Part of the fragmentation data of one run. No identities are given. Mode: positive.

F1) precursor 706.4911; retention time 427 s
strong (>30%): 495.2626 439.2003 551.3247 607.3870 663.4494
medium (5-30%): 383.1382 327.0758

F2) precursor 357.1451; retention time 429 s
strong (>30%): 357.1459
medium (5-30%): 327.1756
weak (<5%): 297.0933 297.1665 185.1538 159.0636 83.0857 345.7010 234.9050 91.8683 86.0277

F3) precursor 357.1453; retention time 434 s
strong (>30%): 357.1457
medium (5-30%): 327.1759
weak (<5%): 297.0909 297.1660 327.2107 159.0644 185.1522 212.1987 120.0800 267.9827

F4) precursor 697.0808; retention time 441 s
strong (>30%): 357.1447 425.1310
medium (5-30%): 493.1194 90.9765
weak (<5%): 158.9637 398.1716 226.9509 374.7783 227.8063

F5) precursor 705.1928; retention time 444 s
strong (>30%): 705.1891
medium (5-30%): 371.1600 357.1431 637.4205 91.0570 91.8657
weak (<5%): 357.0682 410.8369 158.9633 398.2898 75.0368 285.8849 135.9089

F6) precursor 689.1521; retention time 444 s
strong (>30%): 689.1536
medium (5-30%): 91.0567 361.0267 362.0238 227.0384 363.0208 432.0854 241.0905 360.0274
weak (<5%): 93.0535 434.0825 167.0535 359.0625 225.0412

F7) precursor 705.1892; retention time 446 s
strong (>30%): 705.1835 357.1450 371.1592
medium (5-30%): 637.4236 343.1311 399.2894 158.9638
weak (<5%): 287.8997 257.9189 145.0477 257.9454 98.0399

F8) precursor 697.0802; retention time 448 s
strong (>30%): 357.1446 425.1319
medium (5-30%): 493.1188
weak (<5%): 90.9761 226.9493 398.1711 425.1899 158.9621 230.9630

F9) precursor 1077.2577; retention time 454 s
strong (>30%): 1077.2568
medium (5-30%): 91.0570 357.0662 361.0259 299.0605 358.0645 285.0080 360.0266 356.0687 300.0601 287.0065 907.5576 879.1903 170.0672

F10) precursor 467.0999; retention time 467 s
strong (>30%): 399.1914 467.0991
medium (5-30%): 385.1767 358.1490
weak (<5%): 357.1454 399.1382 399.2313 440.2176 86.0807 203.2598

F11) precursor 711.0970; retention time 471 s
strong (>30%): 371.1606 439.1472
medium (5-30%): 507.1334 90.9761
weak (<5%): 412.1866 158.9633 226.9505

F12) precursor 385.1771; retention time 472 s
strong (>30%): 385.1776 344.1340
medium (5-30%): 123.0414 278.8235 137.0570
weak (<5%): 76.0284

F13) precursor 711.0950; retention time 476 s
strong (>30%): 371.1602 439.1473
medium (5-30%): 507.1334
weak (<5%): 158.9631 90.9762 385.1757 226.9498 412.1883

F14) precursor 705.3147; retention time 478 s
strong (>30%): 371.1604 705.3155 357.1453
medium (5-30%): 637.4236
weak (<5%): 371.2079 91.8668 688.4716 412.1171 373.9986 476.4391 368.4520 128.0620

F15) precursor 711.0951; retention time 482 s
strong (>30%): 371.1605 439.1474
medium (5-30%): 507.1345 385.1757
weak (<5%): 90.9760 226.9498 412.1879 158.9632

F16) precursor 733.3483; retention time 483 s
strong (>30%): 371.1603 385.1760 733.3469
weak (<5%): 385.1255 426.2019 399.1881 357.1501

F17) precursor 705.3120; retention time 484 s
strong (>30%): 637.4234 371.1605 705.3144 357.1450
medium (5-30%): 226.9504 90.9760 569.1050 158.9632
weak (<5%): 228.9551 396.2149 501.1157 699.8019 636.4192 398.1709

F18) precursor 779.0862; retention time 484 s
strong (>30%): 371.1604 439.1473 507.1343
medium (5-30%): 226.9500 90.9761 158.9630
weak (<5%): 575.1205 412.1867

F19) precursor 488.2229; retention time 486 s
strong (>30%): 419.1748 401.1642
medium (5-30%): 442.1907 437.1853 424.1814
weak (<5%): 365.1408 383.1526

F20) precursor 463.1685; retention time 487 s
strong (>30%): 440.1525 397.1107 383.0947 458.1627
medium (5-30%): 254.9757 435.1465 417.1360 463.1676 268.9913 422.1412 203.0504 395.0940 381.0789
weak (<5%): 379.0993

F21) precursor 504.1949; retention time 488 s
strong (>30%): 440.1524 397.1107 383.0950
medium (5-30%): 458.1631 463.1683 435.1470 417.1365 254.9757 422.1411 268.9912
weak (<5%): 379.0999 481.1541 203.0504 395.0945

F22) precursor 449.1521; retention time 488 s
strong (>30%): 426.1367 421.1299 403.1209 444.1477
medium (5-30%): 383.0963 449.1555 248.9005 381.0810 266.9104 403.1639 338.7997 385.1082 404.8451 365.0805

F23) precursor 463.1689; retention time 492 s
strong (>30%): 440.1528 383.0948 397.1115
medium (5-30%): 458.1608 254.9760 435.1476 417.1379 268.9920 422.1426 463.1709 203.0511 457.7780 191.0139 379.1028

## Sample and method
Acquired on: Q Exactive
This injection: run type: blank
Study: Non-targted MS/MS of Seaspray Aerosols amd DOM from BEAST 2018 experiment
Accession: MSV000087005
